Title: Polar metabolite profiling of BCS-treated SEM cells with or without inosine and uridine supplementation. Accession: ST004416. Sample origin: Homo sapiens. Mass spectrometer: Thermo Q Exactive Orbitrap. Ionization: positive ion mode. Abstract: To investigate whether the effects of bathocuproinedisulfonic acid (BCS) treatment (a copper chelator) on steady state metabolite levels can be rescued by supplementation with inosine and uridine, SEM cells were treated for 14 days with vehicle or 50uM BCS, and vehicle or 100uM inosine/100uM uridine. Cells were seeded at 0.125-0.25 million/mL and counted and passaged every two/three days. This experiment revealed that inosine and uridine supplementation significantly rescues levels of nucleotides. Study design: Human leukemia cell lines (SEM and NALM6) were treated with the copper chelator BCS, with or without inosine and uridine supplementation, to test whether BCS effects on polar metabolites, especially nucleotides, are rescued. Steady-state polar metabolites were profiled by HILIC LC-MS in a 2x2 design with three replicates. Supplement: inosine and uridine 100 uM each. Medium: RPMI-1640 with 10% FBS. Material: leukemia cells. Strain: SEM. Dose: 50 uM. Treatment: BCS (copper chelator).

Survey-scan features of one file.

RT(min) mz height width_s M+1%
12.27 339.055 2.8e5 13 15
12.27 377.011 8.2e4 13 -
12.27 117.074 5.7e4 19 -
12.27 405.027 5.0e4 10 -
12.27 331.001 4.5e4 19 -
12.27 161.165 4.4e4 23 -
12.27 136.076 4.2e4 10 -
12.29 386.092 6.7e4 13 -
12.29 710.507 6.0e4 17 -
12.29 243.158 5.8e4 19 -
12.31 115.087 1.8e5 23 -
12.31 988.588 1.5e5 17 -
12.31 70.065 4.5e4 29 -
12.31 536.006 4.4e4 15 -
12.33 598.068 7.0e4 13 -
12.37 74.096 6.2e5 196 6
12.37 363.055 2.1e5 18 -
12.37 988.882 1.0e5 8 -
12.37 405.009 7.4e4 16 -
12.37 401.011 5.6e4 20 -
12.39 385.037 1.4e5 18 -
12.39 380.081 7.2e4 17 -
12.41 828.589 4.8e4 24 -
12.41 345.044 4.3e4 14 -
12.43 147.076 8.1e5 5 -
12.43 185.092 5.5e5 5 -
12.43 249.108 3.8e5 5 -
12.43 247.093 3.6e5 6 -
12.43 231.097 2.3e5 5 -
12.43 203.103 2.3e5 6 -
12.43 258.110 1.9e5 5 -
12.43 201.087 1.5e5 6 -
12.43 368.082 1.5e5 22 -
12.43 351.055 9.8e4 22 -
12.43 221.003 6.3e4 63 -
12.43 470.114 6.3e4 50 -
12.43 250.092 5.4e4 6 -
12.43 118.082 4.1e4 29 -
12.43 406.097 4.0e4 19 -
12.45 377.118 1.7e5 13 -
12.45 152.057 1.1e5 41 -
12.45 399.100 8.8e4 14 -
12.45 545.983 8.4e4 13 -
12.47 586.993 1.8e5 29 30
12.49 347.071 3.8e5 14 10
12.49 545.965 3.0e5 30 25
12.49 373.037 1.0e5 24 -
12.49 988.822 9.0e4 11 -
12.49 567.947 6.0e4 34 -
12.49 432.280 4.3e4 13 -
12.51 988.646 1.3e5 8 -
12.51 139.018 4.3e4 110 -
12.53 988.528 1.2e5 24 -
12.53 286.055 4.1e4 17 -
12.55 563.977 1.0e5 28 -
12.55 369.053 6.8e4 18 -
12.55 933.610 6.6e4 8 -
12.55 562.993 6.3e4 31 -
12.55 987.585 5.2e4 11 -
12.57 933.833 4.6e4 7 -
12.59 988.763 9.7e4 24 -
12.59 520.105 7.6e4 18 -
12.59 534.130 4.8e4 30 -
12.59 227.128 4.4e4 34 -
12.59 305.268 4.3e4 73 -
12.61 144.102 2.7e5 29 -
12.61 255.097 4.0e4 59 -
12.63 185.092 2.7e5 7 -
12.63 249.108 1.6e5 6 -
12.63 247.093 1.6e5 10 -
12.65 294.115 4.2e4 71 -
12.67 161.128 6.5e5 25 -
12.67 988.469 1.1e5 14 -
12.69 988.704 1.5e5 5 -
12.69 586.105 4.1e4 52 -
12.71 331.029 2.8e5 19 14
12.71 386.995 1.4e5 19 -
12.71 348.056 8.1e4 18 -
12.71 618.447 4.7e4 8 -
12.73 172.982 7.2e4 24 -
12.73 933.668 6.3e4 10 -
12.73 162.132 5.1e4 26 -
12.73 988.882 5.1e4 14 -
12.75 356.082 8.9e4 24 -
12.75 490.971 8.5e4 18 -
12.77 393.003 1.5e5 20 -
12.79 186.149 4.2e4 23 -
12.81 118.089 8.7e4 10 -
12.83 175.144 4.3e4 29 -
12.85 138.076 4.1e4 6 -
12.87 418.961 4.0e4 18 -
12.89 338.071 8.9e4 18 -
12.91 234.982 1.1e5 17 -
12.91 256.964 4.7e4 14 -
12.93 343.027 8.5e4 17 -
12.93 988.821 5.0e4 8 -
12.93 158.118 4.7e4 91 -
12.93 191.164 4.3e4 58 -
12.93 384.295 4.1e4 182 -
12.97 147.076 6.8e5 5 -
12.97 185.092 6.1e5 5 -
12.97 247.092 4.0e5 5 -
12.97 249.108 3.9e5 5 -
12.97 132.066 3.0e5 5 -
12.97 258.110 1.9e5 5 -
12.97 171.076 6.3e4 10 -
12.97 155.082 4.8e4 90 -
12.97 143.082 4.3e4 20 -
12.97 153.066 4.2e4 28 -
12.99 362.040 4.8e4 22 -
13.01 339.055 2.1e5 16 -
13.01 710.650 6.4e4 8 -
13.03 377.011 6.4e4 29 -
13.05 160.097 4.3e4 112 -
13.07 706.367 6.1e4 37 -
13.09 194.045 1.6e5 14 -
13.09 212.055 1.6e5 13 -
13.09 425.139 9.3e4 13 -
13.09 129.018 4.6e4 16 -
13.09 385.072 4.1e4 11 -
13.11 347.071 7.5e5 14 16
13.11 366.040 3.0e5 16 13
13.11 286.055 2.6e5 13 -
13.11 367.134 1.6e5 13 -
13.11 441.134 1.2e5 11 -
13.11 73.902 4.8e4 8 -
13.11 687.109 4.3e4 6 -
13.11 118.090 4.2e4 25 -
13.11 492.182 4.1e4 10 -
13.13 246.181 4.1e5 24 12
13.13 276.071 2.9e5 13 12
13.13 380.129 2.5e5 12 16
13.13 555.146 1.9e5 13 22
13.13 258.060 1.4e5 13 -
13.13 369.053 1.2e5 17 25
13.13 779.699 7.5e4 6 -
13.13 485.989 5.3e4 8 -
13.13 621.943 4.4e4 13 -
13.13 353.118 4.4e4 8 -
13.13 166.050 4.3e4 25 -
13.15 464.007 1.6e5 16 -
13.15 388.022 8.5e4 16 -
13.15 250.051 6.1e4 40 -
13.15 382.014 5.9e4 13 -
13.15 240.050 5.4e4 16 -
13.15 659.824 5.1e4 8 -
13.15 232.093 4.3e4 108 -
13.17 710.506 9.7e4 23 -
13.17 432.280 4.5e4 70 -
13.17 463.071 4.5e4 16 -
13.17 367.004 4.4e4 8 -
13.17 422.035 4.2e4 8 -
13.21 419.081 1.1e5 75 -
13.21 459.074 6.1e4 66 -
13.23 188.176 5.4e5 134 10
13.23 621.568 2.0e5 29 -
13.23 714.641 1.3e5 43 -
13.23 857.670 7.7e4 8 -
13.23 705.938 5.4e4 31 -
13.25 714.558 1.1e5 19 91
13.25 779.609 9.4e4 6 -
13.25 164.091 8.0e4 117 -
13.25 779.426 6.7e4 30 -
13.27 828.088 1.3e5 39 -
13.27 779.517 7.7e4 31 -
13.27 993.505 6.5e4 63 -
13.27 712.076 5.8e4 17 -
13.27 715.059 4.7e4 11 -
13.29 714.809 1.2e5 19 -
13.31 709.790 2.6e5 53 -
13.31 659.824 7.8e4 7 -
13.31 191.164 4.4e4 37 -
13.33 164.085 2.1e5 116 -
13.33 157.080 2.0e5 117 -
13.37 714.725 1.5e5 39 -
13.37 169.094 7.8e4 18 -
13.37 348.055 5.1e4 17 -
13.39 110.071 1.6e5 125 -
13.39 505.961 4.2e4 25 -
13.41 154.124 2.3e5 22 -
13.41 118.090 6.9e4 20 -
13.41 249.108 5.7e4 23 -
13.43 90.095 1.3e5 19 -
13.43 129.102 1.1e5 27 -
13.43 199.091 9.7e4 23 -
13.43 84.081 8.8e4 24 -
13.43 712.362 4.6e4 8 -
13.43 165.081 4.0e4 101 -
13.45 118.079 5.0e5 122 -
13.45 177.109 1.4e5 19 -
13.45 714.475 1.2e5 22 66
13.45 148.116 9.2e4 22 -
13.45 827.754 6.7e4 23 -
13.45 154.130 6.3e4 21 -
13.45 266.172 6.1e4 58 -
13.47 136.100 1.3e5 19 -
13.47 191.077 5.6e4 19 -
13.49 710.219 2.5e5 28 -
13.58 828.590 7.9e4 19 -
13.68 386.995 6.5e4 16 -
13.70 349.039 1.8e5 24 -
13.70 710.363 1.7e5 67 -
13.72 371.021 3.3e5 18 13
13.72 393.003 9.4e4 17 -
13.72 118.090 6.6e4 29 -
13.76 366.066 5.6e5 20 16
13.76 70.065 1.6e5 6 -
13.76 828.256 1.2e5 16 -
13.76 401.032 6.7e4 30 -
13.78 156.138 4.2e4 72 -
13.78 227.175 4.0e4 36 -
13.80 621.818 9.4e4 6 -
13.80 449.337 7.4e4 254 -
13.80 281.029 7.3e4 22 -
13.80 200.128 4.6e4 131 -
13.82 428.035 8.3e4 27 -
13.82 418.961 4.1e4 12 -
13.84 709.933 3.1e5 186 -
13.84 185.118 1.1e5 10 -
13.84 994.105 5.7e4 7 -
13.86 175.180 2.9e5 5 -
13.86 70.065 2.6e5 6 -
13.86 621.192 1.6e5 40 -
13.86 714.976 7.4e4 7 -
13.86 828.757 4.2e4 22 -
13.88 621.317 1.9e5 16 -
13.88 175.054 1.7e5 12 21
13.88 993.302 6.5e4 13 -
13.88 193.143 4.9e4 94 -
13.88 97.991 4.0e4 49 -
13.90 710.076 3.4e5 76 -
13.90 560.108 7.5e4 20 -
13.90 295.067 5.9e4 29 -
13.90 87.079 5.6e4 27 -
13.92 709.647 1.5e5 5 39
13.92 157.108 1.3e5 31 -
13.92 621.692 1.2e5 17 -
13.92 175.106 1.1e5 23 -
13.92 175.134 9.6e4 31 -
13.92 993.905 5.7e4 12 -
13.92 396.915 5.3e4 44 -
13.94 175.181 3.2e5 16 -
13.94 175.129 2.0e5 29 -
13.94 74.023 7.6e4 26 -
13.94 177.119 7.0e4 31 -
13.94 255.008 4.0e4 12 -
13.95 158.092 7.6e5 31 7
13.95 175.112 5.2e5 29 -
13.95 138.105 1.8e5 33 -
13.95 317.049 7.4e4 27 -
13.95 73.063 7.1e4 27 -
13.95 386.206 6.6e4 19 -
13.95 235.056 5.6e4 23 -
13.95 222.149 4.6e4 20 -
13.97 187.131 1.2e5 30 -
13.97 122.084 6.6e4 27 -
13.97 238.115 6.1e4 21 -
13.97 367.093 5.4e4 164 -
13.97 714.892 5.4e4 10 -
13.97 711.934 5.2e4 10 -
13.97 435.219 4.0e4 59 -
13.99 130.097 5.5e5 32 -
13.99 75.075 1.4e5 17 -
13.99 185.194 1.0e5 26 -
13.99 570.998 4.0e4 18 -
14.01 197.101 5.5e5 25 8
14.01 70.065 3.7e5 25 -
14.01 207.109 1.8e5 26 -
14.01 185.134 1.3e5 31 -
14.01 185.061 9.5e4 24 -
14.01 166.050 4.6e4 14 -
14.03 184.130 3.8e5 31 -
14.03 219.083 2.3e5 23 -
14.03 119.085 2.2e5 194 -
14.03 167.104 1.8e5 27 -
14.03 253.096 1.3e5 25 -
14.05 219.109 8.1e4 23 -
14.05 167.117 5.1e4 13 -
14.05 305.268 4.6e4 72 -
14.07 130.159 7.9e5 13 -
14.07 157.170 1.5e5 130 -
14.07 175.131 1.1e5 25 -
14.07 712.007 1.1e5 11 -
14.07 179.090 7.0e4 27 -
14.07 712.436 6.9e4 11 -
14.07 331.002 4.5e4 107 -
14.07 649.464 4.2e4 35 -
14.09 185.136 1.7e5 32 -
14.09 828.756 9.0e4 6 -
14.09 705.937 5.3e4 30 -
14.09 185.141 4.4e4 23 -
14.09 254.084 4.0e4 11 -
14.11 270.148 1.7e5 84 -
14.11 828.588 6.0e4 29 -
14.11 476.305 4.2e4 33 -
14.13 828.422 1.4e5 8 -
14.13 617.947 1.3e5 11 -
14.13 714.641 1.0e5 4 -
14.13 229.091 8.2e4 20 -
14.15 175.180 2.6e5 12 -
14.15 175.060 1.3e5 10 -
14.15 993.705 1.1e5 20 -
14.15 477.368 4.8e4 23 -
14.15 113.071 4.1e4 108 -
14.17 130.159 8.2e5 13 -
14.17 75.075 1.1e5 16 -
14.17 766.698 6.1e4 18 -
14.17 151.050 4.0e4 20 -
14.19 993.906 7.9e4 4 -
14.19 712.219 6.0e4 31 -
14.19 263.104 4.5e4 21 -
14.19 432.280 4.4e4 66 -
14.21 206.055 5.1e4 55 -
14.21 712.361 4.9e4 13 -
14.25 827.921 1.1e5 6 -
14.25 621.067 9.8e4 7 -
14.25 93.021 4.2e4 207 -
14.25 136.076 4.0e4 73 -
14.27 175.057 1.4e5 7 -
14.27 827.754 6.7e4 24 -
14.27 706.224 6.1e4 12 -
14.27 137.096 4.0e4 40 -
14.27 119.039 4.0e4 12 -
14.29 760.582 4.2e4 26 -
14.31 621.442 2.2e5 35 -
14.33 993.304 5.3e4 18 -
14.35 251.046 4.0e4 145 -
14.37 185.195 4.0e4 12 -
14.39 712.076 7.2e4 7 -
14.39 531.059 4.7e4 37 -
14.41 618.198 7.8e4 42 -
14.41 185.120 5.0e4 11 -
14.45 189.135 1.9e5 30 -
14.45 526.104 8.6e4 42 -
14.49 706.223 5.1e4 7 -
14.51 120.102 4.7e4 194 -
14.51 328.109 4.1e4 173 -
14.60 621.192 1.8e5 15 -
14.60 175.182 7.0e4 7 -
14.60 706.081 6.2e4 12 -
14.64 828.590 5.7e4 19 -
14.64 118.090 5.5e4 33 -
14.66 175.113 8.8e4 22 -
14.66 203.062 4.8e4 220 -
14.66 705.938 4.6e4 18 -
14.66 706.369 4.3e4 7 -
14.68 262.050 8.7e4 100 -
14.74 247.092 4.5e5 5 -
14.74 249.108 3.9e5 5 -
14.74 185.092 3.8e5 21 -
14.74 231.097 1.9e5 5 -
14.74 166.071 1.7e5 21 -
14.74 203.103 1.5e5 5 -
14.74 258.110 1.3e5 6 -
14.74 201.087 1.1e5 8 -
14.74 173.092 5.8e4 17 -
14.74 171.076 4.6e4 78 -
14.74 159.076 4.2e4 28 -
14.76 710.650 5.2e4 25 -
14.78 621.819 6.5e4 41 -
14.80 175.181 4.1e4 6 -
14.80 256.227 4.1e4 170 -
14.84 244.023 5.1e4 177 -
14.86 993.907 5.6e4 29 -
14.88 160.076 8.5e4 91 -
14.88 142.050 4.1e4 128 -
14.90 712.221 5.0e4 16 -
14.90 175.127 4.3e4 8 -
14.92 621.067 6.7e4 22 -
14.92 294.115 4.0e4 177 -
15.02 430.000 2.6e5 23 19
15.02 712.076 6.0e4 13 -
15.02 554.905 4.0e4 21 -
15.04 450.930 9.6e4 22 -
15.06 456.937 1.1e5 22 -
15.08 434.956 1.6e5 23 16
15.12 617.947 9.2e4 8 -
15.20 706.224 4.6e4 52 -
15.28 247.093 1.4e5 7 -
15.34 391.960 5.0e4 227 -
15.34 191.164 4.3e4 51 -
15.36 250.988 4.9e4 144 -
15.36 382.876 4.4e4 148 -
15.36 282.279 4.1e4 115 -
15.44 711.935 4.4e4 12 -
15.46 230.027 5.4e4 144 -
15.50 134.056 7.8e4 55 -
15.50 618.197 7.4e4 7 -
15.50 712.361 4.2e4 6 -
15.54 152.057 4.4e4 168 -
15.56 231.097 7.8e4 7 -
15.56 233.077 5.5e4 155 -
15.56 258.110 4.0e4 21 -
15.58 116.045 6.7e4 50 -
15.60 119.082 4.2e4 80 -
15.62 800.000 4.9e4 30 74
15.66 247.093 1.7e5 15 -
15.66 249.108 1.6e5 13 -
15.66 203.103 6.1e4 23 -
15.66 201.087 5.3e4 17 -
